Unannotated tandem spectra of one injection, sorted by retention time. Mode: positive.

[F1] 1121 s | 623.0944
[{332.0062, 14}, {394.0324, 22}, {414.0427, 21}, {416.0408, 13}, {456.0625, 23}, {476.0696, 23}, {478.0669, 41}, {540.0946, 100}, {541.0977, 11}, {558.1063, 34}]

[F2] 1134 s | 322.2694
[{95.0663, 12}, {122.0794, 31}, {138.0770, 22}, {140.0928, 26}, {152.0950, 100}, {164.0936, 13}, {178.1147, 49}, {184.0885, 66}, {276.2820, 22}, {304.2757, 28}]

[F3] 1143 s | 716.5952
[{97.1177, 11}, {109.1271, 11}, {135.1386, 19}, {173.1176, 9}, {337.3452, 9}, {371.1711, 10}, {415.2854, 10}, {575.5963, 100}, {576.5947, 67}, {577.5989, 13}]

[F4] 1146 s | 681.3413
[{170.1895, 17}, {177.1185, 16}, {318.1643, 15}, {365.1957, 19}, {545.3619, 26}, {546.3710, 17}, {591.3782, 100}, {592.3566, 15}, {635.3675, 40}, {679.5824, 20}]

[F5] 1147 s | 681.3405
[{209.1494, 16}, {367.2572, 14}, {381.2532, 14}, {419.2699, 17}, {545.3597, 22}, {591.3749, 100}, {592.3813, 64}, {593.3562, 14}, {635.3749, 44}, {636.3794, 28}]

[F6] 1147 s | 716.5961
[{97.1199, 11}, {109.1175, 15}, {137.0693, 13}, {247.2848, 10}, {311.3184, 15}, {339.3437, 11}, {550.5739, 12}, {575.5966, 100}, {576.5996, 40}, {577.5968, 11}]

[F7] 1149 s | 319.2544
[{136.0988, 9}, {138.0771, 13}, {140.0924, 24}, {152.0958, 17}, {166.0748, 30}, {166.1112, 13}, {176.1020, 10}, {184.0899, 100}, {302.2606, 10}, {317.3506, 10}]

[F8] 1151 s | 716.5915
[{164.0348, 6}, {265.2908, 7}, {271.1403, 6}, {280.3053, 7}, {335.2760, 9}, {339.3322, 10}, {575.5955, 100}, {576.5999, 29}, {577.6036, 26}, {714.6268, 6}]

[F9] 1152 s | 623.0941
[{332.0066, 12}, {352.0195, 10}, {394.0351, 23}, {414.0450, 17}, {416.0406, 17}, {456.0589, 23}, {476.0715, 22}, {478.0681, 34}, {540.0934, 100}, {558.1047, 32}]

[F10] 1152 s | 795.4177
[{163.1798, 29}, {323.2351, 38}, {346.1951, 31}, {354.1668, 27}, {435.3274, 27}, {659.4407, 44}, {705.4489, 100}, {706.4769, 38}, {749.4647, 96}, {759.6594, 29}]

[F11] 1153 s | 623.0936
[{332.0083, 14}, {352.0149, 14}, {394.0341, 27}, {414.0457, 15}, {456.0603, 15}, {476.0720, 24}, {478.0658, 39}, {540.0928, 100}, {541.0974, 12}, {558.1062, 37}]

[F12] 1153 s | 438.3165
[{138.0757, 10}, {147.1145, 100}, {148.1217, 11}, {166.0758, 25}, {184.0880, 72}, {194.1088, 7}, {204.1348, 8}, {274.2193, 9}, {292.2390, 58}, {293.2439, 8}]

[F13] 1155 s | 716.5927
[{127.0688, 8}, {149.1580, 14}, {247.2941, 8}, {265.2941, 15}, {321.2891, 10}, {339.3396, 9}, {575.5969, 100}, {576.6052, 63}, {577.6025, 14}, {578.5964, 8}]

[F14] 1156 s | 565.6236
[{111.1378, 10}, {281.3391, 20}, {282.3228, 100}, {283.3232, 16}, {299.3499, 27}, {309.3810, 21}, {310.3590, 83}, {311.3609, 19}, {327.3893, 12}, {563.4537, 12}]

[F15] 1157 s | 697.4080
[{221.1897, 100}, {251.1096, 77}, {253.1778, 96}, {291.2809, 78}, {295.1994, 93}, {309.1750, 79}, {317.2152, 90}, {351.2828, 80}, {386.1873, 94}, {695.5447, 98}]

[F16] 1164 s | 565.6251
[{281.3387, 19}, {282.3238, 100}, {283.3270, 28}, {299.3549, 19}, {309.3771, 21}, {310.3590, 99}, {311.3650, 17}, {327.3972, 11}, {328.4073, 12}, {563.4787, 11}]

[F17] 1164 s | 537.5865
[{167.0814, 5}, {182.0766, 8}, {225.0731, 5}, {253.1329, 4}, {281.3336, 7}, {282.3246, 100}, {283.3274, 18}, {299.1084, 10}, {299.3550, 23}, {461.3490, 7}]

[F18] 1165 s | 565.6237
[{281.3390, 22}, {282.3247, 100}, {283.3250, 17}, {299.3546, 19}, {309.2189, 6}, {309.3772, 19}, {310.3604, 87}, {311.3667, 12}, {327.3901, 11}, {563.4678, 7}]

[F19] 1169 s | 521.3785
[{113.0870, 17}, {139.1702, 9}, {159.1013, 11}, {308.3068, 100}, {309.3093, 25}, {315.2356, 10}, {397.3752, 24}, {519.3850, 13}, {519.4156, 11}, {519.5476, 9}]

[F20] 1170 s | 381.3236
[{112.0932, 29}, {178.1137, 26}, {234.1500, 22}, {236.1658, 31}, {263.1812, 21}, {279.2196, 24}, {291.2145, 97}, {292.2180, 35}, {322.2811, 20}, {336.2809, 100}]

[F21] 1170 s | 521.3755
[{113.0901, 24}, {141.0868, 10}, {159.1016, 23}, {239.2783, 16}, {280.3075, 8}, {308.3077, 100}, {309.3107, 24}, {351.3609, 7}, {397.3710, 35}, {398.3628, 8}]

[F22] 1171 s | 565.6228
[{281.3360, 21}, {282.3223, 82}, {283.3279, 12}, {299.3560, 27}, {309.3743, 20}, {310.3601, 100}, {311.3638, 15}, {327.3935, 20}, {328.3907, 8}, {477.2853, 5}]

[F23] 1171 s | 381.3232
[{153.1608, 19}, {180.1278, 17}, {206.1512, 21}, {225.1950, 18}, {234.1445, 29}, {279.2134, 26}, {291.2173, 100}, {322.2568, 17}, {336.2778, 95}, {337.2861, 17}]

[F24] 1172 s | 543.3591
[{181.0915, 8}, {283.3155, 6}, {348.3114, 6}, {349.3125, 7}, {407.3300, 6}, {417.3317, 9}, {419.3563, 100}, {420.3632, 23}, {421.3623, 5}, {541.6372, 5}]

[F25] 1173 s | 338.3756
[{109.1153, 43}, {122.0777, 56}, {136.0973, 37}, {152.0966, 80}, {191.2088, 39}, {194.1161, 37}, {200.0851, 37}, {280.3434, 41}, {318.2936, 38}, {336.3097, 100}]

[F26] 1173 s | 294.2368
[{122.0788, 22}, {124.0974, 24}, {136.0970, 30}, {137.0938, 20}, {152.0952, 100}, {178.1145, 47}, {221.1992, 17}, {247.1828, 15}, {249.1996, 45}, {276.2390, 51}]

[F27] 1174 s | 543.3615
[{197.1119, 4}, {304.3128, 4}, {324.1394, 4}, {348.3088, 9}, {349.2519, 5}, {419.3545, 100}, {420.3580, 26}, {421.3618, 5}, {482.3141, 5}, {484.3152, 4}]

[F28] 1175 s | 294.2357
[{107.1033, 25}, {122.0773, 36}, {140.0897, 35}, {152.0959, 100}, {166.1083, 38}, {166.1392, 21}, {178.1129, 97}, {249.1999, 63}, {276.2438, 24}, {292.2444, 23}]

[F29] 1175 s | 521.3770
[{113.0886, 13}, {159.1017, 23}, {239.2756, 9}, {296.3044, 5}, {308.3077, 100}, {309.3116, 15}, {397.3691, 22}, {398.3731, 7}, {505.5524, 5}, {519.5380, 24}]

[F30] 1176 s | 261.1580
[{160.0780, 42}, {162.1290, 44}, {167.1019, 74}, {184.1302, 100}, {185.1376, 49}, {217.1595, 40}, {220.2079, 54}, {231.2135, 51}, {243.1422, 46}, {259.1611, 45}]

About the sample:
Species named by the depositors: Colostethus panamansis
Acquired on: maXis
Extract: ethyl acetate
Setting: dorsal skin
Medium: R2A broth
Dataset: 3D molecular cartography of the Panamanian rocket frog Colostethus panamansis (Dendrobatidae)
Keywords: Colostethus panamansis, 3D molecular cartography, skin-associated bacteria
